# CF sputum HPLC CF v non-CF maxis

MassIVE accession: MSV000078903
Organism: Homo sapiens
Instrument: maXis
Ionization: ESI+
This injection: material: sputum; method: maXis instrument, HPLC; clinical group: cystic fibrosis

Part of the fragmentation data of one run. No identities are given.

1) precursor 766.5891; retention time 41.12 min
• 184.074	100
• 164.008	69
• 226.951	50
• 362.923	50
• 707.495	38
• 146.982	33
• 708.509	19
• 120.968	12
• 430.904	12
• 279.264	11

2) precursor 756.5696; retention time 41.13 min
• 184.074	100
• 146.983	57
• 697.474	22
• 573.487	20
• 361.275	15
• 698.476	10
• 574.486	8
• 551.501	7
• 552.515	7
• 362.277	5

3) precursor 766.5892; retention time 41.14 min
• 184.074	100
• 164.008	66
• 707.500	59
• 226.949	48
• 146.982	41
• 708.509	33
• 362.928	32
• 430.912	30
• 627.542	16
• 723.485	16

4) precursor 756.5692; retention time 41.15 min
• 184.073	100
• 146.982	54
• 573.485	23
• 697.478	23
• 698.479	14
• 574.492	11
• 361.272	9
• 699.489	7
• 551.504	6
• 478.323	4

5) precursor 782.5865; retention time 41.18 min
• 184.073	100
• 146.982	65
• 723.495	58
• 599.501	37
• 600.504	24
• 724.501	20
• 577.520	13
• 361.273	11
• 226.952	9
• 578.521	9

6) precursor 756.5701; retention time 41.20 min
• 184.074	100
• 146.982	65
• 697.478	35
• 573.487	25
• 698.479	11
• 361.274	10
• 551.502	10
• 574.489	8
• 185.076	7
• 552.504	5

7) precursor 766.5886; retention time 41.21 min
• 184.073	100
• 707.495	65
• 226.952	59
• 146.982	47
• 164.010	30
• 362.924	29
• 708.504	28
• 325.210	22
• 430.923	20
• 627.538	12

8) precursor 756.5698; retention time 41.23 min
• 184.074	100
• 146.982	54
• 697.478	33
• 573.485	13
• 362.278	10
• 361.274	9
• 551.506	9
• 574.490	8
• 226.950	6
• 393.288	6

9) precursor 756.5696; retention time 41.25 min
• 184.074	100
• 146.982	50
• 697.482	25
• 573.486	19
• 698.486	12
• 574.488	11
• 551.506	9
• 361.277	6
• 478.330	6
• 575.498	6

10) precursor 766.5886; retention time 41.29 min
• 184.074	100
• 707.496	78
• 146.982	60
• 362.927	48
• 226.953	41
• 164.009	34
• 325.209	32
• 430.916	25
• 627.527	24
• 561.525	23

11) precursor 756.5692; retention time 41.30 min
• 184.074	100
• 146.983	58
• 573.485	31
• 697.479	21
• 574.487	11
• 698.477	9
• 361.276	9
• 551.504	7
• 362.277	7
• 185.077	5

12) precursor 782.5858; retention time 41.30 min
• 184.074	100
• 146.982	75
• 723.492	54
• 599.503	42
• 724.495	29
• 600.497	24
• 361.269	15
• 577.523	14
• 325.205	12
• 185.076	10

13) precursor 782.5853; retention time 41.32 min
• 184.074	100
• 146.982	88
• 723.498	50
• 724.508	36
• 599.501	34
• 600.507	23
• 362.923	16
• 226.949	14
• 389.301	14
• 577.518	13

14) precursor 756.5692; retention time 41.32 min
• 184.074	100
• 146.982	54
• 573.482	30
• 697.478	23
• 698.477	10
• 361.275	9
• 551.506	8
• 185.076	7
• 362.276	6
• 574.497	6

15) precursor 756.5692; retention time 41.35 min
• 184.073	100
• 146.982	57
• 697.478	27
• 573.490	15
• 574.487	12
• 362.278	9
• 698.475	8
• 361.278	8
• 699.480	6
• 551.505	6

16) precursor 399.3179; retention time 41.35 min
• 129.992	100
• 353.247	60
• 136.079	53
• 397.312	53
• 111.002	50
• 289.142	50
• 340.361	50
• 121.035	48

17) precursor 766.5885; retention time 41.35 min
• 184.074	100
• 164.008	48
• 707.499	39
• 226.953	30
• 146.981	30
• 430.917	23
• 708.498	21
• 627.530	19
• 628.551	13
• 709.492	13

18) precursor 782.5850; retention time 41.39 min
• 146.981	100
• 184.074	72
• 723.491	53
• 599.499	29
• 724.498	27
• 600.503	14
• 577.527	14
• 361.278	9
• 500.318	8
• 461.181	8

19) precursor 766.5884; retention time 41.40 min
• 707.497	100
• 184.073	91
• 146.981	88
• 164.008	79
• 325.209	50
• 708.509	41
• 226.950	32
• 627.536	25
• 362.925	23
• 135.121	22

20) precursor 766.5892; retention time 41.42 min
• 184.073	100
• 707.497	89
• 146.981	69
• 164.010	56
• 708.503	44
• 561.523	25
• 627.536	24
• 326.209	23
• 185.076	21
• 461.186	21

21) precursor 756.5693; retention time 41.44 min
• 184.074	100
• 146.981	62
• 697.478	42
• 573.485	31
• 698.483	13
• 551.501	11
• 362.279	10
• 361.273	7
• 574.489	7
• 699.482	5

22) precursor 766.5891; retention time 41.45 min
• 707.496	100
• 146.982	93
• 184.073	87
• 164.007	42
• 708.502	41
• 185.075	23
• 326.222	20
• 723.507	17
• 158.964	17
• 325.215	17

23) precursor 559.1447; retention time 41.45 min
• 196.107	100
• 429.297	100
• 499.310	100
• 104.107	96
• 299.074	92
• 416.009	88
• 517.333	84
• 545.619	84
• 230.115	80
• 287.181	80

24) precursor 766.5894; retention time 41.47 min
• 184.074	100
• 707.502	88
• 164.009	76
• 226.950	74
• 146.982	73
• 325.210	38
• 279.272	33
• 561.517	33
• 583.505	25
• 627.537	21

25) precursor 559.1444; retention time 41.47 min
• 104.109	100
• 358.066	83
• 489.265	76
• 357.074	72
• 266.131	69
• 270.237	69
• 209.201	66
• 268.224	66
• 499.316	52

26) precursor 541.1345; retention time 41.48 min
• 129.989	100
• 479.284	97
• 95.083	80
• 177.092	80
• 194.089	80
• 441.289	80
• 485.249	80
• 487.367	80
• 326.210	73
• 331.224	73

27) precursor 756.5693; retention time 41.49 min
• 184.074	100
• 146.982	67
• 697.479	32
• 573.489	23
• 698.480	15
• 551.506	13
• 361.272	10
• 574.491	9
• 362.284	7
• 226.949	5

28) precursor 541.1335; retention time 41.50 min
• 301.057	100
• 497.296	67
• 402.254	59
• 260.232	54
• 159.968	51
• 337.133	51
• 283.053	49
• 499.316	49
• 539.369	49
• 373.375	41

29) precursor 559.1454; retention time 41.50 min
• 104.107	100
• 184.072	89
• 287.198	66
• 231.046	55
• 355.179	55
• 437.954	51
• 239.243	49
• 500.321	49
• 226.952	43
• 286.273	43

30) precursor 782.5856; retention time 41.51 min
• 146.981	100
• 184.075	72
• 723.492	54
• 599.498	31
• 724.497	20
• 226.951	20
• 600.496	18
• 361.273	16
• 725.496	14
• 362.926	13

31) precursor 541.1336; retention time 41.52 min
• 539.406	100
• 146.983	84
• 158.963	81
• 177.092	77
• 240.256	74
• 285.033	74
• 505.331	74
• 524.959	74
• 301.203	71
• 409.181	71

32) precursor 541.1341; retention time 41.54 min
• 226.950	100
• 200.950	72
• 473.314	57
• 197.122	54
• 140.142	50
• 485.289	50
• 504.361	50
• 132.989	48
• 146.981	48
• 167.070	48

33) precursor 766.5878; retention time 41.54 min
• 184.073	100
• 226.950	97
• 146.981	81
• 707.496	76
• 164.007	39
• 430.911	37
• 362.927	36
• 708.499	29
• 158.965	29
• 294.937	20

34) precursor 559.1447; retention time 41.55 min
• 226.952	100
• 287.197	77
• 158.961	70
• 486.344	62
• 293.176	51
• 277.176	47
• 490.284	47
• 123.046	45
• 275.128	43
• 104.108	40

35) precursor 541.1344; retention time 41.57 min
• 226.951	100
• 135.005	85
• 158.967	85
• 302.062	82
• 417.332	77
• 393.197	67
• 237.107	62
• 265.988	62
• 301.053	62
• 504.209	62

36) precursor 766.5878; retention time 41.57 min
• 226.952	100
• 146.981	65
• 184.073	60
• 707.504	55
• 164.007	45
• 708.497	43
• 430.908	35
• 362.926	29
• 294.935	22
• 627.526	19

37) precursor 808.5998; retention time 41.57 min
• 184.073	100
• 146.982	58
• 226.951	36
• 361.273	24
• 750.516	20
• 749.507	19
• 430.912	16
• 158.960	15
• 627.525	15
• 566.875	15

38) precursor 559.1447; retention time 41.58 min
• 287.194	100
• 104.108	90
• 158.986	90
• 216.924	80
• 286.838	80
• 556.395	77
• 526.339	73
• 149.044	70
• 218.916	70
• 415.284	70

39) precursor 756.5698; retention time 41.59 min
• 184.073	100
• 146.981	49
• 697.481	22
• 573.486	19
• 698.480	14
• 361.273	11
• 551.500	10
• 574.489	8
• 362.276	8
• 226.950	6

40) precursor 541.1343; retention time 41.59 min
• 129.985	100
• 531.662	68
• 302.221	62
• 153.051	59
• 294.908	59
• 164.006	57
• 144.038	54
• 301.047	54
• 479.297	54
• 135.001	51

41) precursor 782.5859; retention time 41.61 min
• 184.074	100
• 146.982	81
• 723.492	42
• 599.500	32
• 724.498	24
• 600.504	16
• 577.522	15
• 226.951	14
• 361.279	14
• 362.922	8

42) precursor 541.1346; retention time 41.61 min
• 135.003	100
• 226.953	76
• 266.981	55
• 539.198	55
• 167.058	52
• 255.161	52
• 302.063	52
• 176.130	50
• 358.069	50
• 417.345	50

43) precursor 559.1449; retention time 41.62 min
• 287.192	100
• 158.963	95
• 146.980	48
• 184.075	43
• 499.317	41
• 557.117	41
• 435.228	38
• 104.113	36
• 270.191	36
• 539.429	36

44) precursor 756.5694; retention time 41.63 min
• 184.074	100
• 146.982	45
• 697.478	21
• 573.486	19
• 361.274	12
• 698.482	11
• 551.503	10
• 362.274	8
• 574.481	8
• 226.949	6

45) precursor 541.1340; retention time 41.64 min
• 129.989	100
• 147.059	77
• 504.344	71
• 200.962	69
• 220.038	69
• 539.407	66
• 224.070	60
• 357.058	60
• 418.825	57
• 492.391	57

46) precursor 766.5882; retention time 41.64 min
• 184.074	100
• 226.952	77
• 362.927	60
• 146.983	56
• 707.504	50
• 164.008	32
• 430.917	28
• 708.501	22
• 561.518	16
• 709.486	16

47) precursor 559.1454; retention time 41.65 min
• 226.954	100
• 557.095	79
• 532.653	62
• 367.136	59
• 499.325	56
• 459.387	54
• 544.320	54
• 124.982	51
• 158.966	51
• 217.920	51

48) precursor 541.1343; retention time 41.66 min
• 265.965	100
• 158.991	52
• 200.953	50
• 255.110	48
• 202.985	46
• 505.835	46
• 129.987	44
• 271.286	44
• 475.414	44
• 200.976	42

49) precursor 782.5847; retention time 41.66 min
• 184.074	100
• 146.982	60
• 723.495	39
• 724.502	25
• 599.500	25
• 577.521	16
• 361.271	13
• 600.502	13
• 226.952	11
• 725.499	11

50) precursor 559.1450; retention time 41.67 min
• 287.198	100
• 104.107	71
• 557.169	69
• 557.096	61
• 226.949	55
• 176.989	53
• 268.295	51
• 556.554	51
• 284.254	49
• 463.230	49

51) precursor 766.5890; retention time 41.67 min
• 184.074	100
• 226.951	86
• 164.010	65
• 707.501	63
• 146.981	49
• 708.503	35
• 362.929	28
• 158.964	23
• 294.944	19
• 628.537	17

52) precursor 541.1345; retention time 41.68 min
• 497.291	100
• 302.059	75
• 460.713	66
• 300.062	64
• 158.967	57
• 226.949	50
• 269.002	50
• 538.344	50
• 281.063	48
• 473.336	48

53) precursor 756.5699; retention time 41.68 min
• 184.074	100
• 146.981	33
• 573.486	23
• 697.482	22
• 574.488	11
• 698.481	9
• 551.504	8
• 361.275	7
• 363.278	6
• 552.512	5

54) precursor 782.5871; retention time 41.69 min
• 146.981	100
• 184.073	99
• 723.496	58
• 599.502	39
• 724.495	31
• 600.511	17
• 577.519	16
• 226.953	16
• 361.275	16
• 362.281	10

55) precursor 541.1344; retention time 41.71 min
• 196.999	100
• 305.305	96
• 317.167	96
• 145.078	92
• 129.986	84
• 202.988	84
• 523.265	84
• 132.987	80
• 184.040	80
• 200.947	80

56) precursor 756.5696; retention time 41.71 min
• 184.074	100
• 146.982	39
• 697.481	22
• 573.484	17
• 362.279	9
• 698.484	7
• 185.076	7
• 361.270	6
• 574.487	5
• 441.237	5

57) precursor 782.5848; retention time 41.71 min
• 184.073	100
• 146.982	62
• 723.490	61
• 599.503	44
• 724.496	17
• 226.950	17
• 600.498	14
• 387.289	12
• 430.913	11
• 242.927	11

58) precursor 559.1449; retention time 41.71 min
• 226.955	100
• 499.314	90
• 104.108	71
• 158.964	65
• 503.098	53
• 197.977	47
• 104.080	43
• 167.981	41
• 216.923	41
• 270.256	39

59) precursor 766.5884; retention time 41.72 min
• 184.072	100
• 226.953	77
• 707.498	61
• 164.008	47
• 362.924	47
• 146.982	41
• 430.914	37
• 120.965	25
• 294.940	22
• 185.078	20

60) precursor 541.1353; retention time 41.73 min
• 226.956	100
• 265.959	97
• 274.245	69
• 221.091	66
• 284.023	66
• 511.134	66
• 167.070	60
• 477.308	60
• 538.615	60
• 243.021	57

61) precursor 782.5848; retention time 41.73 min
• 184.074	100
• 146.982	83
• 723.490	49
• 599.504	46
• 577.518	24
• 724.492	23
• 511.197	20
• 226.951	18
• 600.504	17
• 362.915	14

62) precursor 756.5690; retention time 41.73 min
• 184.074	100
• 146.981	48
• 697.477	21
• 573.490	11
• 361.273	9
• 574.485	8
• 551.507	7
• 698.471	6
• 158.964	5
• 185.077	4

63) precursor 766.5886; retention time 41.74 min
• 226.952	100
• 184.073	83
• 164.007	66
• 707.498	47
• 146.981	44
• 362.925	44
• 708.502	31
• 430.916	24
• 294.938	20
• 625.523	17

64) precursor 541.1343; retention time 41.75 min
• 200.951	100
• 272.263	100
• 301.052	96
• 455.326	92
• 176.991	88
• 376.243	88
• 504.321	88
• 299.059	80
• 356.093	80
• 372.366	80

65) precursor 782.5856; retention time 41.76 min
• 184.074	100
• 146.982	75
• 723.493	41
• 599.500	26
• 724.491	25
• 725.492	11
• 375.230	10
• 104.110	8
• 362.931	8
• 362.276	7

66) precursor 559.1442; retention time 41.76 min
• 216.928	100
• 287.192	96
• 339.198	93
• 285.093	81
• 288.190	81
• 551.776	81
• 104.110	78
• 146.987	78
• 158.963	78
• 230.121	78

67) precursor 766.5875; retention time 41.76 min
• 226.952	100
• 184.074	76
• 362.928	73
• 146.982	45
• 707.494	44
• 164.008	33
• 708.502	30
• 430.911	21
• 120.968	18
• 625.510	16

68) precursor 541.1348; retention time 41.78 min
• 158.965	100
• 226.949	87
• 374.229	76
• 283.052	68
• 321.084	61
• 409.152	61
• 151.043	58
• 308.195	58
• 361.017	58
• 390.370	58

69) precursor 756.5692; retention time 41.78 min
• 184.073	100
• 146.982	42
• 697.474	18
• 573.485	16
• 551.508	11
• 361.275	9
• 698.481	8
• 392.294	7
• 574.488	7
• 552.504	6

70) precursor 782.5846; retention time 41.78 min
• 184.073	100
• 146.982	52
• 599.499	39
• 723.493	39
• 724.498	20
• 600.499	17
• 577.512	13
• 226.952	12
• 725.499	11
• 388.284	10

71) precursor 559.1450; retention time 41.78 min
• 226.949	100
• 499.395	54
• 217.999	50
• 420.808	46
• 184.070	44
• 300.060	44
• 358.144	44
• 474.400	44
• 485.335	44
• 284.254	42

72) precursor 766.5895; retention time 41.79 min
• 226.951	100
• 184.073	83
• 164.010	71
• 707.497	59
• 146.982	54
• 362.926	46
• 708.505	45
• 430.913	41
• 709.506	28
• 353.277	22

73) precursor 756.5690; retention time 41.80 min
• 184.073	100
• 146.981	52
• 697.485	24
• 573.483	20
• 698.477	14
• 551.502	13
• 361.273	12
• 574.482	6
• 226.951	6
• 392.293	5

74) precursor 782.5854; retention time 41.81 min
• 184.074	100
• 146.981	91
• 723.497	44
• 599.500	37
• 724.500	29
• 600.513	15
• 577.523	12
• 361.276	10
• 441.232	10
• 578.517	10

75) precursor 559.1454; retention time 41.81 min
• 158.965	100
• 556.569	71
• 287.206	49
• 104.109	47
• 343.021	47
• 226.951	46
• 485.143	46
• 311.297	41
• 505.049	41
• 226.053	39

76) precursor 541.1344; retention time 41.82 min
• 301.061	100
• 283.046	90
• 226.951	85
• 470.144	72
• 149.043	69
• 269.988	69
• 438.286	69
• 150.046	67
• 312.215	67
• 417.052	64

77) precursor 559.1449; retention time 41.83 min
• 287.204	100
• 226.949	66
• 499.315	62
• 557.091	51
• 460.295	48
• 216.921	44
• 355.182	41
• 104.106	38
• 355.156	38
• 91.056	36

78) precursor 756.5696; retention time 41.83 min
• 184.074	100
• 146.982	57
• 697.479	24
• 573.485	20
• 574.490	13
• 698.483	12
• 361.275	11
• 551.498	10
• 226.952	7
• 185.078	7

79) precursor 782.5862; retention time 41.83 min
• 184.073	100
• 146.981	83
• 723.490	35
• 599.501	32
• 724.497	20
• 388.287	11
• 600.496	11
• 430.914	10
• 226.950	10
• 361.274	9

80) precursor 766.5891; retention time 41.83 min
• 184.074	100
• 226.951	82
• 164.008	54
• 146.982	44
• 362.928	43
• 708.503	42
• 430.910	41
• 707.498	41
• 627.539	24
• 294.940	13

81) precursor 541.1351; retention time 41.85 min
• 132.987	100
• 224.078	84
• 420.037	78
• 328.958	75
• 418.040	75
• 451.977	75
• 472.281	75
• 299.066	72
• 493.066	69
• 530.585	69

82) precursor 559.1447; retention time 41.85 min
• 226.950	100
• 158.963	91
• 499.312	49
• 104.108	40
• 557.074	39
• 149.020	37
• 545.694	34
• 146.986	33
• 287.192	33
• 548.819	33

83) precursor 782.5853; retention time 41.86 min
• 184.073	100
• 146.982	62
• 723.493	31
• 599.501	27
• 724.493	24
• 577.526	19
• 361.274	15
• 226.951	10
• 725.489	9
• 387.287	9

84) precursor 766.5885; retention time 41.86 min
• 184.073	100
• 226.951	76
• 362.930	60
• 707.500	39
• 164.007	38
• 708.505	35
• 146.982	33
• 627.537	22
• 158.968	21
• 430.915	17

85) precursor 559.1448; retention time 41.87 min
• 156.126	100
• 158.964	69
• 104.109	64
• 556.545	51
• 529.432	48
• 226.949	46
• 198.977	39
• 268.237	38
• 256.226	36
• 146.982	34

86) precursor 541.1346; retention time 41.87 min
• 129.987	100
• 200.951	80
• 301.059	77
• 539.537	77
• 233.071	74
• 285.009	71
• 284.047	66
• 315.159	66
• 269.995	63
• 427.688	63

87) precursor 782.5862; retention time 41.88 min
• 184.074	100
• 146.982	91
• 723.495	53
• 599.498	43
• 600.500	22
• 724.501	19
• 226.951	17
• 578.512	13
• 577.515	13
• 725.494	11

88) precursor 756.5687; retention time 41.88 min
• 184.074	100
• 146.983	52
• 573.485	20
• 697.483	14
• 361.270	13
• 551.510	11
• 226.954	11
• 574.491	9
• 698.482	8
• 362.279	7

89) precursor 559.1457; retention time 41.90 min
• 216.928	100
• 104.109	95
• 158.964	78
• 557.094	71
• 537.767	63
• 557.333	61
• 317.223	59
• 184.078	56
• 499.333	56
• 557.214	56

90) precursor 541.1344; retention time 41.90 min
• 497.295	100
• 129.991	91
• 522.338	57
• 301.055	53
• 200.959	49
• 226.949	49
• 281.050	47
• 358.069	47
• 539.530	47
• 158.961	45

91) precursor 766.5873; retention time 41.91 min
• 184.074	100
• 226.952	96
• 146.981	56
• 707.500	44
• 362.923	37
• 164.007	33
• 430.917	27
• 708.508	18
• 120.969	13
• 185.080	13

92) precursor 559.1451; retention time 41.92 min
• 226.952	100
• 158.964	96
• 104.110	89
• 373.096	55
• 151.073	45
• 533.915	45
• 557.140	39
• 184.891	38
• 189.088	36
• 225.109	36

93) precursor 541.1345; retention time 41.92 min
• 270.978	100
• 299.087	97
• 479.284	87
• 267.000	84
• 529.001	84
• 214.150	74
• 526.448	74
• 527.941	74
• 110.053	71
• 346.974	71

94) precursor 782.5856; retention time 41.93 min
• 184.074	100
• 146.983	60
• 599.503	44
• 723.494	37
• 724.494	25
• 725.488	25
• 577.532	15
• 361.272	13
• 164.993	13
• 242.925	12

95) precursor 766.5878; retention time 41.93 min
• 226.951	100
• 184.073	84
• 164.009	63
• 707.494	47
• 362.926	45
• 146.981	41
• 430.916	40
• 708.501	29
• 627.544	24
• 185.076	21

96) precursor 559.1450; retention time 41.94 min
• 226.949	100
• 146.980	69
• 557.094	62
• 158.964	58
• 556.438	42
• 425.323	38
• 284.238	37
• 198.969	35
• 171.064	34
• 225.047	34

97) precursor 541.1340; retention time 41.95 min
• 223.060	100
• 129.987	83
• 146.983	78
• 512.124	76
• 175.108	71
• 273.183	68
• 258.720	61
• 301.060	59
• 369.456	59
• 539.365	56

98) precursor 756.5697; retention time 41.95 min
• 184.074	100
• 146.981	39
• 697.478	21
• 573.483	16
• 361.273	14
• 551.498	12
• 698.485	10
• 362.277	7
• 574.489	5
• 351.223	5

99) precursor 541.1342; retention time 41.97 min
• 129.991	100
• 220.073	58
• 372.382	58
• 158.964	56
• 287.003	56
• 539.351	56
• 177.000	53
• 480.352	53
• 417.025	51
• 538.307	51

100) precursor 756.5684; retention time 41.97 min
• 184.074	100
• 146.982	69
• 573.491	24
• 697.481	18
• 551.507	11
• 185.076	10
• 698.480	9
• 361.279	8
• 574.497	8
• 226.951	6
